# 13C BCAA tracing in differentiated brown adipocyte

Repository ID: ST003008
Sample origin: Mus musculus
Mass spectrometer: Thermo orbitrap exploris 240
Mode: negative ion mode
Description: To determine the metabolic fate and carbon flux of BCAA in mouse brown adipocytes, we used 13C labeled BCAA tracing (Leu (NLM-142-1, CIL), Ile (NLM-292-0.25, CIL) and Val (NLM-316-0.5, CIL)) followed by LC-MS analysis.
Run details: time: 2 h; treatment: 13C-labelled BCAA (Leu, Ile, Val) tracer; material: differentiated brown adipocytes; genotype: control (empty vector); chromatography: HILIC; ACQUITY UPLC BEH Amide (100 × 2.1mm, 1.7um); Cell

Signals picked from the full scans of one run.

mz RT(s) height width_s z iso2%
254.9655 164 1.8e5 22 - -
215.0328 164 1.4e5 11 - -
134.0472 164 8.8e4 7 - -
165.0782 165 2.8e5 11 - -
113.9914 165 2.1e5 10 - -
483.2731 165 1.5e5 12 1 -
272.9931 165 1.1e5 20 - -
234.9696 165 1.0e5 25 - -
237.0553 165 1.0e5 10 - -
255.9683 165 8.5e4 23 - -
243.8994 165 7.5e4 41 - -
218.9885 165 7.5e4 10 - -
105.0194 166 2.6e5 10 - -
239.0773 166 2.1e5 11 - -
170.0153 166 1.1e5 27 - -
285.1193 166 9.6e4 11 - -
225.0436 166 9.5e4 22 - -
289.9024 166 8.4e4 33 - -
111.0200 167 7.6e5 7 - -
99.0087 167 2.5e5 9 - -
482.2607 167 9.7e4 16 - -
176.0023 167 2.7e5 14 - -
127.0168 167 8.1e4 13 - -
266.0600 168 2.0e5 20 1 -
137.9885 168 1.2e5 5 - -
87.0178 168 9.6e4 11 - -
295.0863 168 8.7e4 13 - -
202.0739 169 4.4e5 7 - -
481.2573 169 3.5e5 13 - -
79.9573 169 1.9e5 13 - -
300.9880 169 1.0e5 19 - -
323.1073 170 1.1e5 26 - -
193.0254 170 1.1e5 4 - -
304.0053 170 7.8e4 8 - -
294.0833 171 5.6e5 12 - -
119.9470 171 4.3e5 36 - -
203.0743 171 2.8e5 13 - -
279.0100 171 1.6e5 18 - -
257.0154 171 1.6e5 21 - -
244.0408 171 1.4e5 11 - -
242.0438 172 4.9e5 10 - -
269.0628 172 4.2e5 11 - -
114.0197 172 3.4e5 12 - -
229.0204 172 2.5e5 24 - -
185.0223 172 2.3e5 17 - -
127.0013 172 2.0e5 18 - -
184.9858 172 1.2e5 29 - -
147.0663 172 1.0e5 23 - -
240.0362 173 5.4e5 58 - -
202.0730 173 5.1e5 19 - -
237.0617 173 4.2e5 21 - -
244.9981 173 2.3e5 27 - -
187.0194 173 8.0e4 14 - -
284.1071 173 7.7e4 11 - -
87.0114 173 3.0e5 6 - -
177.0227 173 2.7e5 24 - -
112.0041 173 2.1e5 52 - -
218.9887 173 1.2e5 11 - -
193.0256 173 1.0e5 29 - -
443.0893 173 7.1e4 23 - -
418.0689 174 1.1e5 14 - -
115.9990 174 7.3e4 46 - -
251.0151 175 1.4e5 27 - -
289.1018 175 1.2e5 21 - -
166.0146 176 1.5e5 13 - -
182.0129 176 1.1e5 11 - -
117.0194 177 5.7e5 11 1 -
283.1037 177 4.7e5 12 - -
239.9702 177 1.0e5 26 - -
415.0944 177 7.7e4 18 - -
262.0570 178 2.1e5 24 - -
258.0833 178 1.3e5 11 - -
173.0819 178 1.1e5 13 - -
238.0934 178 9.1e4 11 - -
282.0094 178 8.6e4 10 - -
241.0930 179 1.4e5 11 - -
84.0091 180 4.4e5 30 - -
75.0088 180 2.1e5 36 - -
159.0299 181 6.1e5 24 - -
76.0396 181 4.4e5 7 - -
257.0782 181 1.5e5 9 - -
320.0738 181 1.3e5 8 - -
293.0549 181 7.5e4 7 - -
117.0194 182 6.1e5 15 - -
156.9909 182 3.3e5 21 - -
254.9612 182 1.5e5 16 - -
143.0714 182 1.0e5 16 - -
305.0234 182 8.1e4 20 - -
177.0405 182 9.8e5 25 - -
106.0411 182 2.4e5 37 - -
199.0380 182 1.9e5 12 - -
332.1467 182 1.3e5 11 - -
253.0315 182 1.2e5 35 - -
310.1161 182 1.1e5 9 - -
281.0892 182 7.6e4 11 - -
128.0176 182 7.6e4 7 - -
117.0558 183 4.6e5 7 - -
91.0400 183 2.0e5 11 - -
122.0725 183 1.9e5 8 - -
235.9738 183 1.6e5 24 - -
267.1087 183 1.2e5 11 - -
288.0895 183 9.1e4 13 - -
114.9363 183 7.5e4 40 - -
179.0351 183 7.2e4 10 - -
99.0088 184 4.2e5 25 - -
223.0201 184 2.7e5 18 - -
143.9915 184 1.9e5 18 - -
365.1173 184 1.9e5 15 - -
503.2072 184 1.2e5 7 - -
72.0091 184 1.1e5 31 - -
370.1075 185 4.6e5 10 1 -
141.0190 185 3.7e5 11 - -
129.0194 185 2.9e5 24 - -
243.0962 185 2.4e5 14 1 -
389.1150 185 2.3e5 11 1 -
392.0896 185 1.8e5 10 - -
166.0145 185 1.7e5 7 - -
158.0611 185 1.6e5 38 - -
485.1601 185 1.5e5 9 1 -
169.0619 185 1.2e5 15 - -
287.0862 186 5.5e5 14 - -
204.0666 186 3.8e5 8 1 -
190.0180 186 3.3e5 7 - -
232.9248 186 2.1e5 20 - -
202.0266 186 1.5e5 22 - -
403.0999 186 1.5e5 10 1 -
229.1346 186 1.0e5 9 - -
299.0065 186 8.5e4 17 - -
111.0201 186 1.1e6 16 - -
149.0456 186 2.4e5 21 - -
136.9912 186 7.6e4 33 - -
310.9022 186 7.3e4 12 - -
201.0256 187 1.1e6 22 1 15
300.0397 187 3.2e5 15 1 -
119.0170 187 2.4e5 28 - -
156.0014 188 1.4e5 32 - -
99.0064 188 1.4e5 16 - -
101.9809 188 1.2e5 22 - -
209.0667 188 1.1e5 11 - -
109.0408 188 1.1e5 20 - -
314.9280 188 1.0e5 17 - -
232.9791 188 1.0e5 19 - -
254.9486 188 8.1e4 13 - -
173.9575 188 7.4e4 16 - -
178.0439 188 7.2e4 24 - -
172.9579 190 6.5e5 18 - -
179.0381 190 3.7e5 32 - -
236.9924 190 2.5e5 17 - -
196.9943 190 1.2e5 18 - -
129.0558 191 2.1e5 13 - -
121.0507 191 2.1e5 7 - -
341.1449 191 1.9e5 10 1 -
181.0718 191 1.8e5 7 - -
209.9690 191 1.7e5 8 - -
167.8366 191 1.2e5 7 - -
283.0287 191 7.2e4 16 - -
141.0558 191 1.5e5 7 - -
204.9245 191 1.1e5 43 - -
223.0588 191 8.7e4 5 - -
97.0659 192 3.0e5 7 - -
225.9268 192 1.4e5 35 - -
116.9725 193 3.5e5 18 - -
344.1194 193 1.5e5 12 - -
177.9056 193 1.3e5 5 - -
121.9441 194 3.6e5 7 - -
157.0273 194 1.4e5 5 - -
118.9696 194 1.3e5 7 - -
135.9210 194 1.3e5 6 - -
365.0705 194 1.3e5 16 - -
179.9026 194 9.1e4 4 - -
178.9782 194 8.0e4 7 - -
198.9077 194 7.9e4 7 - -
331.1169 194 7.6e4 5 - -
305.0968 195 8.8e5 4 1 -
304.1127 195 6.3e5 6 1 -
317.1011 195 5.9e5 7 1 36
223.0824 195 4.2e5 6 - -
176.0387 195 4.2e5 11 - -
152.8837 195 3.3e5 5 - -
226.0125 195 2.7e5 15 - -
171.8887 195 2.1e5 6 - -
173.0041 195 2.0e5 4 - -
192.9586 195 1.9e5 6 - -
247.0218 195 1.8e5 7 - -
176.9811 195 1.8e5 7 - -
173.8857 195 1.4e5 6 - -
223.0289 195 1.3e5 5 - -
225.0259 195 1.2e5 4 - -
340.0888 195 1.2e5 5 - -
367.1078 195 1.2e5 3 - -
210.8423 195 1.1e5 4 - -
329.1528 195 1.1e5 8 - -
350.0811 195 1.0e5 4 - -
199.0018 195 1.0e5 9 - -
195.9454 195 9.9e4 5 - -
303.0821 195 9.5e4 11 - -
208.8454 195 9.4e4 5 - -
168.9141 195 9.2e4 7 - -
182.9500 195 9.1e4 7 - -
228.0096 195 9.0e4 16 - -
